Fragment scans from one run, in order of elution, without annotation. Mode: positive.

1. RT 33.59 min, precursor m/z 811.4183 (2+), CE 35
s (40-100%): 680.078	736.426	737.107. m (10-40%): 666.072	680.986	722.657	788.094	1164.530	1165.469. w (0-10%): 308.158	723.554	727.505	789.017	793.314	794.249	801.780	994.398	1065.505	1066.505	1166.605	1221.630	1222.627.

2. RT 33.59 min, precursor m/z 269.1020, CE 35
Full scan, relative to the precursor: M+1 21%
s (40-100%): 181.114. m (10-40%): 209.010. w (0-10%): 237.195	241.015.

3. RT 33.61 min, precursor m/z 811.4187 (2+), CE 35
s (40-100%): 680.090	736.587. m (10-40%): 737.540	788.083	1164.546	1165.551. w (0-10%): 665.750	666.540	681.057	722.336	723.079	728.410	789.052	793.229	794.179	801.770	994.449	1065.417	1066.492	1166.618	1221.533	1222.512.

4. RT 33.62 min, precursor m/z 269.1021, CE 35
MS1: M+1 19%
s (40-100%): 181.086. m (10-40%): 209.034. w (0-10%): 237.095	241.109.

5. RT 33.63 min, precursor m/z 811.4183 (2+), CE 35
s (40-100%): 680.082	736.571. m (10-40%): 666.104	722.688	737.464	788.084	1164.555. w (0-10%): 456.285	681.065	723.613	728.106	789.013	793.112	794.023	801.593	994.503	1065.459	1066.435	1165.542	1166.402	1221.591	1222.629.

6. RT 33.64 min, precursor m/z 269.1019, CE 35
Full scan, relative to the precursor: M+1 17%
s (40-100%): 181.078. m (10-40%): 209.149. w (0-10%): 237.030	241.106	251.224.

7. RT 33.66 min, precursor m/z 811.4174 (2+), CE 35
s (40-100%): 680.067	736.580. m (10-40%): 722.610	737.517	787.858	788.562	1164.574. w (0-10%): 665.750	666.505	681.032	723.582	728.116	793.131	794.051	801.715	994.422	1065.480	1066.422	1165.584	1166.669	1221.566	1222.523.

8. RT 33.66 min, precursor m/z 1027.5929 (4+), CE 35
s (40-100%): 692.503	860.295	977.130	997.813	1011.461	1356.783. m (10-40%): 544.575	651.308	684.615	790.070	851.271	856.218	859.636	907.654	956.981	1006.762	1047.467	1126.034	1199.438	1256.906	1298.211	1353.561.

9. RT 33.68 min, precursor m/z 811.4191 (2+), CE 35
s (40-100%): 680.093	736.624. m (10-40%): 666.058	681.081	737.544	788.148	1164.580. w (0-10%): 722.365	723.059	727.671	728.622	789.172	792.896	793.638	801.782	994.497	1065.418	1066.573	1165.616	1166.668	1221.588	1222.593.

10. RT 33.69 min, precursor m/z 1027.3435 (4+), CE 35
s (40-100%): 860.487	969.562	982.014	997.774	998.378	1009.278	1011.482	1169.464. m (10-40%): 660.509	707.300	851.234	859.413	888.845	892.728	973.614	995.490	1134.638	1163.121	1202.831	1248.047	1347.416	1440.743.

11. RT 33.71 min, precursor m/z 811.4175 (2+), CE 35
s (40-100%): 736.574. m (10-40%): 666.061	679.812	680.521	722.594	737.474	788.065	1164.542. w (0-10%): 308.245	723.536	727.636	789.078	793.170	794.000	801.738	994.445	1065.488	1066.469	1165.548	1166.580	1221.588	1222.517.

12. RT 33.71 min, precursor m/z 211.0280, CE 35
s (40-100%): 195.019. m (10-40%): 137.174	140.987	155.125	182.198	193.149	197.080. w (0-10%): 66.964	81.016	94.931	97.882	142.148	146.906	153.886	165.128	167.088	175.168	181.095	190.171	192.156	196.076	198.988.

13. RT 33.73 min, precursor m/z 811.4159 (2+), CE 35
s (40-100%): 680.114	736.578. m (10-40%): 666.086	722.623	737.516	788.119	1164.507	1165.486. w (0-10%): 667.016	680.977	727.684	728.397	789.142	793.175	794.022	801.793	994.480	1065.512	1066.558	1166.592	1221.541	1222.537.

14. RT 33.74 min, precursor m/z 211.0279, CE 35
s (40-100%): 195.025. m (10-40%): 151.135	155.164	165.114	183.157	190.232	193.099	197.147. w (0-10%): 73.009	133.089	137.138	141.068	148.839	149.841	152.820	166.004	175.180	179.158	182.146	186.008	191.224	198.815.

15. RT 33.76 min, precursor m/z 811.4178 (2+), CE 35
s (40-100%): 680.087	736.630. m (10-40%): 723.156	737.536	788.125	1164.547	1165.536. w (0-10%): 665.774	666.569	681.041	722.389	727.669	789.056	793.236	794.092	801.748	994.493	1065.470	1066.440	1166.577	1221.511	1222.574.

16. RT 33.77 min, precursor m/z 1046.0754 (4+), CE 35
s (40-100%): 915.001	991.878	996.782	1256.363	1328.475. m (10-40%): 572.721	679.204	680.710	740.188	870.099	872.777	926.508	942.147	1018.941	1064.218	1177.268	1234.120	1257.330	1283.289	1303.779	1322.968	1347.214.

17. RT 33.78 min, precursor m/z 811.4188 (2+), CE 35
s (40-100%): 679.794	680.482	736.325	736.995. m (10-40%): 666.063	722.636	788.181	1065.471	1164.592	1165.551. w (0-10%): 666.930	681.356	737.947	789.180	793.142	793.984	801.934	994.420	1066.535	1166.596	1221.530	1222.574.

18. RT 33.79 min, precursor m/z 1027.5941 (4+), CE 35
s (40-100%): 829.890	839.529	900.441	934.257	998.009	1011.913	1104.044	1125.977	1147.758	1154.684	1207.586. m (10-40%): 709.871	790.216	851.361	894.699	907.630	911.405	950.837	1247.634	1256.765	1356.616	1798.841.

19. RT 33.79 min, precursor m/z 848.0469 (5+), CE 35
s (40-100%): 808.126	1009.878. w (0-10%): 737.364	758.620	765.377	804.731	822.038	878.649	902.719	907.065	921.804	926.725	957.614	964.690	998.662	1005.346	1011.461	1021.346	1055.000	1070.812	1097.681	1204.469.

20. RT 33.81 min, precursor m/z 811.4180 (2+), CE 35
s (40-100%): 680.073	736.585. m (10-40%): 737.511	787.861	788.608	1164.492	1165.526. w (0-10%): 308.214	665.814	666.497	681.008	722.414	723.078	728.032	793.134	794.077	801.713	994.466	1065.474	1066.479	1221.562	1222.610.

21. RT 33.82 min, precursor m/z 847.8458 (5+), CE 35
s (40-100%): 808.242	1009.889. m (10-40%): 765.517. w (0-10%): 737.286	758.666	803.177	804.540	807.569	821.577	902.705	907.097	912.232	913.951	914.696	938.451	964.702	1004.998	1005.644	1016.211	1020.998	1247.403	1283.221.

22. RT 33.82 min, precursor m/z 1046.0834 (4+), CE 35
s (40-100%): 992.336	996.717	1031.400	1226.552	1256.935	1260.268	1328.646. m (10-40%): 504.234	579.891	649.210	818.324	921.414	990.292	1001.874	1008.511	1028.468	1063.444	1199.115	1257.582	1284.573	1296.147	1492.666.

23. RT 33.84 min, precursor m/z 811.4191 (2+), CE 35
s (40-100%): 680.067	736.582. m (10-40%): 666.097	681.009	737.494	788.079	1164.547. w (0-10%): 308.205	722.369	723.109	727.918	788.983	793.167	794.003	801.874	994.447	1065.451	1066.451	1165.540	1166.566	1221.610	1222.580.

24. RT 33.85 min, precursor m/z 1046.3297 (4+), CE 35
s (40-100%): 727.777	992.421	996.437	1099.247	1177.474	1204.728	1322.883	1328.640. m (10-40%): 389.375	772.216	882.286	958.748	972.395	1128.271	1149.240	1162.088	1217.890	1220.841	1248.834	1272.129	1329.377	1341.828.

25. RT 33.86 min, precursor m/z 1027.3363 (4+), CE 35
s (40-100%): 859.050	969.261	1009.058	1011.546. m (10-40%): 325.076	351.227	681.398	683.506	692.053	703.473	763.010	789.487	843.283	851.382	953.248	970.332	981.408	989.706	1005.434	1104.216. w (0-10%): 506.545	783.580.

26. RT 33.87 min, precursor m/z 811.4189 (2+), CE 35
s (40-100%): 680.098	736.606. m (10-40%): 666.047	681.012	722.645	737.486	787.819	788.602	1164.606. w (0-10%): 666.977	723.546	727.763	793.169	794.095	801.771	994.471	1065.409	1066.500	1165.654	1166.582	1221.507	1222.480.

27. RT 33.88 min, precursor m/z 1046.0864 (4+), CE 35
s (40-100%): 680.195	767.529	826.796	880.035	919.276	991.804	1013.962	1021.297	1024.111	1204.795	1221.252	1227.289	1233.490	1322.703	1328.440	1339.924	1663.664. m (10-40%): 541.263	657.556	990.009	1322.015	1566.583.

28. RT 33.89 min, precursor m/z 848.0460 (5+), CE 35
s (40-100%): 808.144	1009.912. w (0-10%): 595.615	736.805	737.575	758.667	765.433	804.681	809.844	821.900	827.614	878.676	902.348	914.258	921.937	938.604	964.596	998.973	1005.503	1011.410	1016.281	1097.656.

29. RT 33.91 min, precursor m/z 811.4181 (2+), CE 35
s (40-100%): 680.081	736.605. m (10-40%): 722.605	737.634	788.088	1164.536. w (0-10%): 308.261	665.797	666.531	680.904	723.488	727.669	789.058	793.253	794.013	801.658	1065.451	1066.460	1165.547	1166.608	1221.569	1222.500.

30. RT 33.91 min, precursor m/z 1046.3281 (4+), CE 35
s (40-100%): 899.145	992.294	1178.415	1328.799	1539.552. m (10-40%): 618.283	670.358	785.552	869.958	872.249	916.326	934.109	978.719	993.405	1149.109	1149.832	1186.497	1220.584	1227.574	1246.952	1247.859	1644.818.

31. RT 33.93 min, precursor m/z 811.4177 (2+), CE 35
s (40-100%): 736.600. m (10-40%): 666.061	679.832	680.539	722.682	737.574	788.141	1164.602	1165.593. w (0-10%): 308.277	666.963	723.551	727.765	789.062	793.226	801.701	994.487	1065.528	1066.572	1166.569	1221.538	1222.629.

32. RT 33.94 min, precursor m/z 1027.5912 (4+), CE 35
s (40-100%): 860.175	998.873	1011.100. m (10-40%): 412.367	656.258	667.326	683.425	684.427	691.228	850.761	851.416	858.894	940.074	978.916	1011.821	1103.938	1248.180	1256.685	1291.293	1317.012	1355.415	1494.891.

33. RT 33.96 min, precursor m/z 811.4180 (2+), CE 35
s (40-100%): 680.053	736.595. m (10-40%): 666.013	737.592	1164.573	1165.535. w (0-10%): 308.298	680.928	722.600	723.536	727.724	787.863	788.620	793.285	794.104	801.987	994.406	1065.509	1066.452	1166.572	1221.479	1222.512.

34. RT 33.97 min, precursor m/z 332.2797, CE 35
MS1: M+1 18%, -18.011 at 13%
s (40-100%): 314.228. w (0-10%): 212.198	296.286.

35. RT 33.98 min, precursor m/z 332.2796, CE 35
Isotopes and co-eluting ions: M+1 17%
s (40-100%): 314.220. w (0-10%): 212.235	279.169	296.068.

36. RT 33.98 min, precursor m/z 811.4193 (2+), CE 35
s (40-100%): 680.077	736.290	737.037. m (10-40%): 666.065	681.014	722.358	723.077	788.147	789.030	793.748	1065.542	1164.563	1165.557	1221.557. w (0-10%): 308.129	667.028	727.799	792.928	801.825	994.488	1166.611	1222.555.

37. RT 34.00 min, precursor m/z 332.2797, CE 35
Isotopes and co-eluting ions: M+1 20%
s (40-100%): 314.262. w (0-10%): 212.390	279.144	295.507	296.203.

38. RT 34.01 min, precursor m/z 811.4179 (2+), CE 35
s (40-100%): 680.094	736.598. m (10-40%): 666.029	722.637	737.473	788.180	1164.545	1165.569. w (0-10%): 308.280	680.996	723.418	727.826	789.057	793.178	793.980	801.797	994.517	1065.482	1066.414	1166.586	1221.500	1222.531.

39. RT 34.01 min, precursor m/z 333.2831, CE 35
s (40-100%): 287.146	315.279	318.013. m (10-40%): 264.242	276.140	289.096	291.983	297.227	304.865	307.919	312.800	317.280	318.857	323.784. w (0-10%): 193.094	213.252	236.999	246.276	265.169	283.133	293.091	325.237.

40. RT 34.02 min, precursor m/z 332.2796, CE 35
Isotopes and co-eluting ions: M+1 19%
s (40-100%): 314.272. w (0-10%): 279.332	295.999.

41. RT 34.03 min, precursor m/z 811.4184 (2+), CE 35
s (40-100%): 736.576. m (10-40%): 666.093	679.888	680.591	722.565	737.396	788.062	1164.502	1165.511. w (0-10%): 308.286	723.423	728.105	738.043	788.990	792.970	793.643	801.720	994.467	1065.475	1066.547	1221.558	1222.594.

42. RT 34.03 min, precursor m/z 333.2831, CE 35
s (40-100%): 287.154	315.332	317.858. m (10-40%): 263.318	305.191	316.850	325.995	329.005. w (0-10%): 223.198	243.041	269.194	277.743	278.950	282.966	289.111	295.144	296.850	306.153	307.876	323.705	327.255	329.965.

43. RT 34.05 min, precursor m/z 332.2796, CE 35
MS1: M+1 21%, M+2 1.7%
s (40-100%): 314.238. w (0-10%): 279.288	295.586	296.211.

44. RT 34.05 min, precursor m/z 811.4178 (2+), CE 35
s (40-100%): 680.079	736.587. m (10-40%): 722.591	737.552	1164.580. w (0-10%): 665.855	666.538	681.005	727.574	787.784	788.441	789.166	793.269	794.078	801.763	994.436	1065.416	1066.482	1165.543	1166.583	1221.531	1222.643.

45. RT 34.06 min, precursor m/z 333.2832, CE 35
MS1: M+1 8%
s (40-100%): 287.139	315.287	317.975. m (10-40%): 249.719	250.820	278.158	291.982	304.827	307.913	316.694	329.141	331.162. w (0-10%): 191.062	215.147	236.981	265.193	288.692	292.693	303.143	304.026	311.169	323.879.

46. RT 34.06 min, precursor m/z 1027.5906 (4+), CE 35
s (40-100%): 592.146	692.020	693.203	834.263	851.106	859.208	860.132	929.662	960.689	981.562	989.047	992.883	997.742	1009.527	1010.959. m (10-40%): 319.323	611.630	667.179	683.434	922.983	1163.201	1256.181.

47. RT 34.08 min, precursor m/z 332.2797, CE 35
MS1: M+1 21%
s (40-100%): 314.180. w (0-10%): 279.335	296.030.

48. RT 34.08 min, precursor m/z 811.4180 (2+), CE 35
s (40-100%): 679.802	680.583	736.290	736.923. m (10-40%): 666.039	722.664	737.526	788.071	789.006	793.283	1065.498	1164.555	1165.564	1221.521. w (0-10%): 723.574	727.609	794.260	802.029	994.497	1066.489	1166.499	1222.593.

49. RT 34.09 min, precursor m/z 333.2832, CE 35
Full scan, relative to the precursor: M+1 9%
s (40-100%): 315.212. m (10-40%): 287.156	297.256. w (0-10%): 250.176	268.827	277.035	280.188	283.061	289.154	291.271	292.011	306.002	317.983	329.137.

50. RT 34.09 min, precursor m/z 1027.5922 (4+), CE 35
s (40-100%): 535.293	833.545	851.281	860.162. m (10-40%): 368.190	667.230	684.102	692.572	693.422	834.333	850.441	859.087	923.312	950.454	1009.341	1010.981	1134.575	1163.506	1256.786	1356.416	1397.389	1571.110.

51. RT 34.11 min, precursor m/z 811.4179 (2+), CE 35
s (40-100%): 680.067	736.575. m (10-40%): 666.100	722.614	737.560	1164.540. w (0-10%): 667.131	681.039	727.753	787.870	788.516	793.166	794.070	801.365	802.073	994.469	1065.482	1066.527	1165.540	1166.606	1221.549	1222.662.

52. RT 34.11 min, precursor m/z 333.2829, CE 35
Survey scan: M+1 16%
s (40-100%): 287.182	315.257. m (10-40%): 249.976	318.137. w (0-10%): 177.081	223.126	234.268	245.156	250.724	258.192	258.983	268.081	277.343	283.089	289.232	291.964	297.153	304.096	305.793	309.274	325.224	329.082.

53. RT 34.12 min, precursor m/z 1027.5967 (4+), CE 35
s (40-100%): 834.285	851.338	860.113	1009.267. m (10-40%): 509.364	510.234	535.143	536.086	566.076	667.218	692.109	744.291	891.312	919.562	950.561	952.091	998.282	1102.402	1113.273	1181.162	1202.705	1247.482.

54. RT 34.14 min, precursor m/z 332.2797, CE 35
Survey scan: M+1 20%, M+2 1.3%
s (40-100%): 314.220. w (0-10%): 268.233	279.211	296.098.

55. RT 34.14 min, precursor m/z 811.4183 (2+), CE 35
s (40-100%): 680.134	736.603. m (10-40%): 722.629	737.451	787.889	1164.536	1165.566. w (0-10%): 665.844	666.450	681.042	727.725	728.600	788.692	793.153	794.057	801.728	994.465	1065.420	1066.541	1166.572	1221.498	1222.574.

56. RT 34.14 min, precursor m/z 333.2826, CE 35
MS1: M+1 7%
s (40-100%): 287.254	315.336. m (10-40%): 269.300	317.971. w (0-10%): 188.210	211.127	223.086	224.956	229.023	252.310	253.994	261.819	265.074	291.793	297.287	301.311	302.175	306.075	308.074	317.281	326.037	329.371.

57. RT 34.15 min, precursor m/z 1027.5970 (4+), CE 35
s (40-100%): 851.195	860.131. m (10-40%): 508.963	536.559	667.228	683.750	684.390	833.592	844.679	848.092	850.343	859.390	950.529	991.894	998.598	1009.219	1134.816	1154.411	1203.208	1247.143	1256.224	1429.815.

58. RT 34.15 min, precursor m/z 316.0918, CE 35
s (40-100%): 242.240	280.307	298.303. w (0-10%): 213.270	250.253	251.314	252.263	262.303	281.225.

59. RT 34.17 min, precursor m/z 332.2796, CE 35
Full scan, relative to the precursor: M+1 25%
s (40-100%): 314.194. w (0-10%): 268.320	279.298	296.241.

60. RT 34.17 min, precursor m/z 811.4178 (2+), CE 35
s (40-100%): 680.048	736.376	737.099. m (10-40%): 666.628	681.031	722.573	788.137	793.233	1065.424	1164.589	1165.549	1221.571. w (0-10%): 308.323	665.851	727.626	794.043	802.031	994.442	995.412	1066.500	1166.564	1222.544.

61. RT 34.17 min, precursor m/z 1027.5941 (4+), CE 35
s (40-100%): 851.308	860.152. m (10-40%): 326.176	368.353	510.170	535.086	684.355	693.230	834.496	850.224	859.090	870.315	900.009	940.071	950.756	1104.386	1134.939	1172.973	1199.819	1256.003	1282.456	1356.886.

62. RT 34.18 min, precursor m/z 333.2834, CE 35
s (40-100%): 287.221	315.216. m (10-40%): 250.033	283.309	297.220	305.226	317.977	329.181. w (0-10%): 223.118	236.185	239.264	258.849	265.247	269.030	291.337	293.190	294.307	306.059	307.933	314.262	326.074	327.162.

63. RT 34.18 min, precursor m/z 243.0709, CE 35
s (40-100%): 201.960	225.188	235.225. m (10-40%): 221.214	222.002	226.989	234.207. w (0-10%): 77.046	102.047	116.143	153.036	156.868	167.985	173.158	185.041	186.112	207.156	208.168	212.271	213.170	215.092	228.998.

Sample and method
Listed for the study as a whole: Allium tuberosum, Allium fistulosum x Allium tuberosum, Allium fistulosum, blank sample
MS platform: LTQ-FT (Thermo Fisher Scientific)
Sample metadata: cultivar: Nakamidori; tissue: leaf; organism: Allium fistulosum x Allium tuberosum
Study: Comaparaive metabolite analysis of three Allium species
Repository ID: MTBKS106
